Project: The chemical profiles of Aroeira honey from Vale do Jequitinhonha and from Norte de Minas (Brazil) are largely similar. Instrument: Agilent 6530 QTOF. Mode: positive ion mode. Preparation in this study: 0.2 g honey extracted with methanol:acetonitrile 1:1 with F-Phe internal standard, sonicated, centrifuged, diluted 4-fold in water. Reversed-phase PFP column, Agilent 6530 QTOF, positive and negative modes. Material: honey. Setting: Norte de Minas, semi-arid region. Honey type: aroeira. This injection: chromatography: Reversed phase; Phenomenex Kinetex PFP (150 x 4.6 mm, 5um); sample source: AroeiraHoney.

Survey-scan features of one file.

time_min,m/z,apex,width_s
8.87,205.030,3.6e3,4
8.87,254.952,3.5e3,5
8.87,300.979,3.5e3,5
8.87,253.030,3.1e3,6
8.87,156.034,2.9e3,4
8.87,629.093,2.8e3,4
8.87,393.298,2.5e3,13
8.87,583.133,2.3e3,3
8.87,223.002,2.1e3,7
8.87,225.035,2.1e3,7
8.87,805.134,2.0e3,4
8.87,107.049,1.9e3,7
8.87,401.078,1.9e3,5
8.87,105.039,1.8e3,8
8.87,162.039,1.6e3,4
8.87,263.022,1.5e3,6
8.87,303.012,1.4e3,6
8.87,441.298,1.4e3,11
8.87,242.998,1.4e3,3
8.87,565.120,1.4e3,3
8.87,192.995,1.4e3,6
8.87,833.134,1.3e3,4
8.87,102.507,1.3e3,5
8.87,370.086,1.3e3,4
8.87,359.131,1.3e3,8
8.87,827.113,1.2e3,3
8.87,589.114,1.1e3,3
8.87,134.036,1.1e3,5
8.87,108.056,1.0e3,9
8.87,281.028,1.0e3,6
8.87,325.270,1.0e3,4
8.88,135.044,4.3e3,6
8.88,431.070,2.9e3,5
8.88,256.949,1.8e3,6
8.88,148.042,1.7e3,4
8.88,365.106,1.6e3,8
8.88,147.983,1.4e3,7
8.88,176.038,1.3e3,5
8.88,148.990,1.2e3,5
8.88,263.027,1.2e3,6
8.88,414.166,1.1e3,4
8.89,499.145,4.0e3,4
8.89,118.980,3.0e3,7
8.89,136.050,2.0e3,5
8.89,193.016,1.7e3,4
8.89,345.149,1.7e3,9
8.89,355.128,1.1e3,4
8.90,535.237,1.2e3,3
8.91,143.072,2.3e3,5
8.91,195.092,2.1e3,4
8.91,170.072,1.8e3,5
8.91,175.124,1.7e3,4
8.91,149.056,1.4e3,10
8.91,441.806,1.2e3,8
8.92,161.060,2.0e3,4
8.92,115.054,1.6e3,4
8.92,116.069,1.6e3,7
8.92,233.132,1.3e3,4
8.92,353.301,1.1e3,5
8.92,513.161,1.0e3,4
8.93,267.120,3.1e3,4
8.93,235.026,1.5e3,3
8.93,455.152,1.3e3,7
8.93,329.112,1.1e3,9
8.93,127.038,1.0e3,4
8.94,355.070,1.5e3,4
8.94,129.104,1.1e3,7
8.95,133.064,1.7e3,4
8.95,333.143,1.6e3,6
8.95,337.090,1.2e3,9
8.96,327.202,3.5e3,4
8.96,281.102,1.3e3,3
8.97,151.076,2.1e3,3
8.97,281.098,1.4e3,5
8.97,359.135,1.0e3,3
8.97,166.959,1.0e3,27
8.97,264.124,2.1e3,4
8.97,123.080,1.3e3,11
8.97,425.146,1.1e3,3
8.98,255.091,1.0e3,4
8.98,371.172,9.8e2,4
8.99,117.058,3.2e3,8
8.99,351.134,2.3e3,4
8.99,128.049,1.9e3,5
8.99,209.085,1.3e3,4
8.99,409.154,1.3e3,5
8.99,480.255,1.2e3,7
8.99,384.154,1.1e3,5
9.00,118.065,3.2e3,6
9.00,263.074,1.6e3,4
9.00,287.112,1.5e3,14
9.00,247.097,1.3e3,4
9.00,127.007,1.3e3,4
9.00,321.033,1.0e3,4
9.01,451.214,2.5e3,4
9.01,107.086,2.4e3,5
9.01,257.125,2.1e3,4
9.01,218.120,1.7e3,5
9.01,104.050,1.4e3,4
9.01,461.241,1.4e3,3
9.01,453.212,1.3e3,3
9.01,445.801,1.3e3,6
9.02,195.158,2.7e3,5
9.02,435.237,2.3e3,4
9.02,297.243,1.1e3,7
9.02,261.112,3.0e3,4
9.02,239.128,2.6e3,4
9.02,221.116,1.8e3,5
9.02,303.107,1.8e3,4
9.02,143.001,1.1e3,5
9.02,109.032,1.0e3,4
9.03,245.136,2.5e3,11
9.03,271.084,2.0e3,3
9.03,399.126,1.0e3,11
9.04,281.136,1.2e3,6
9.04,158.060,1.1e3,8
9.05,130.191,1.9e3,7
9.05,133.101,1.3e3,5
9.06,107.073,3.4e3,48
9.06,347.124,2.9e3,42
9.06,363.162,2.6e3,5
9.06,285.161,1.1e3,5
9.07,216.123,1.0e3,10
9.08,263.138,1.4e3,7
9.08,127.039,1.4e3,11
9.08,329.115,9.9e2,9
9.08,275.147,2.5e3,6
9.08,445.797,2.1e3,18
9.09,276.159,1.6e3,6
9.09,195.092,1.6e3,4
9.09,128.143,1.2e3,13
9.09,201.126,9.9e2,7
9.10,305.153,1.6e3,10
9.10,279.158,1.4e3,12
9.10,167.034,1.3e3,7
9.11,267.120,3.1e3,4
9.11,167.106,1.7e3,4
9.11,372.159,1.2e3,5
9.11,149.094,1.1e3,7
9.12,353.301,1.4e3,8
9.12,127.072,1.2e3,7
9.12,361.143,1.1e3,3
9.12,179.070,1.0e3,3
9.13,366.115,1.9e3,3
9.13,359.133,1.6e3,3
9.13,188.074,1.3e3,4
9.13,357.117,1.2e3,7
9.13,194.118,1.2e3,5
9.13,344.134,1.2e3,4
9.13,391.286,1.8e3,14
9.13,149.098,1.1e3,4
9.13,310.127,1.0e3,4
9.14,455.155,3.4e3,5
9.14,149.060,1.7e3,9
9.14,109.029,1.3e3,14
9.15,379.150,2.1e3,8
9.15,377.145,1.7e3,6
9.15,361.137,1.2e3,5
9.15,357.209,1.2e3,4
9.16,223.095,2.2e3,6
9.16,349.099,1.7e3,11
9.16,175.087,1.0e3,5
9.16,287.114,1.0e3,7
9.17,371.179,2.0e3,4
9.17,176.987,1.8e3,6
9.17,377.141,1.5e3,7
9.17,261.128,1.5e3,8
9.18,249.093,2.8e3,6
9.18,449.198,2.0e3,4
9.18,309.122,1.6e3,7
9.18,399.260,1.6e3,5
9.18,243.091,1.4e3,4
9.18,201.122,1.4e3,7
9.18,245.021,1.3e3,6
9.18,120.086,1.2e3,5
9.18,305.159,1.1e3,13
9.18,231.078,1.1e3,4
9.18,331.129,1.1e3,11
9.18,416.239,1.1e3,2
9.19,172.101,4.5e3,3
9.19,261.035,3.2e3,4
9.19,541.224,2.8e3,5
9.19,383.298,2.4e3,6
9.19,105.070,2.4e3,6
9.19,290.092,2.1e3,4
9.19,151.041,1.7e3,4
9.19,241.109,1.5e3,6
9.19,138.067,1.4e3,3
9.19,105.045,1.4e3,4
9.19,443.139,1.2e3,5
9.19,321.095,1.2e3,5
9.19,120.093,1.2e3,5
9.19,313.120,1.1e3,10
9.19,465.233,1.0e3,3
9.19,142.951,1.0e3,6
9.19,561.115,4.6e3,3
9.19,563.111,4.6e3,3
9.19,455.210,4.3e3,5
9.19,191.074,4.3e3,4
9.19,109.101,4.1e3,6
